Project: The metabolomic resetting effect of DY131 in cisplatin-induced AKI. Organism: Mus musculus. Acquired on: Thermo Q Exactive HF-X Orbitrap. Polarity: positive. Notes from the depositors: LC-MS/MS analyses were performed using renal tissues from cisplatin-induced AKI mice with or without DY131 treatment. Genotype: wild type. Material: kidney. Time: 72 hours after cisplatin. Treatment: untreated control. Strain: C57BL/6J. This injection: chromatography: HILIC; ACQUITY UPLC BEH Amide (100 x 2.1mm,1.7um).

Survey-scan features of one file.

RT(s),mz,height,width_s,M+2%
324,271.2,7.5e5,7,-
325,141.1,1.6e6,7,-
325,205.1,5.6e5,4,-
326,182.1,7.5e6,5,-
326,165.1,1.3e6,6,-
327,85.0,1.8e6,5,-
327,144.1,4.9e5,5,-
328,204.1,9.2e7,5,1
328,262.2,5.1e6,4,-
328,241.1,3.7e5,5,-
330,184.1,7.2e5,5,-
331,104.1,9.7e6,8,-
331,132.1,3.9e6,4,-
331,130.1,2.5e6,4,-
332,116.1,4.4e7,4,-
333,362.1,5.7e5,4,-
334,192.0,3.1e6,4,-
334,194.0,4.6e5,4,-
334,86.9,8.1e5,7,-
335,176.9,1.8e7,5,-
336,332.9,4.5e7,4,27
336,84.9,1.8e6,7,-
337,136.9,1.0e8,5,16
337,234.9,5.5e7,5,22
337,528.8,9.5e6,5,-
337,626.8,9.1e6,5,-
337,430.9,9.0e6,5,-
337,628.8,4.7e6,4,-
337,530.8,4.3e6,5,15
337,432.9,3.3e6,5,-
337,724.8,2.4e6,5,-
337,290.9,2.2e6,6,-
337,822.8,1.8e6,4,-
337,372.8,1.7e6,6,-
337,726.8,1.3e6,5,-
337,336.9,1.3e6,5,-
337,666.8,1.3e6,5,-
337,920.8,1.2e6,4,-
337,824.8,1.1e6,5,-
337,630.8,1.0e6,5,-
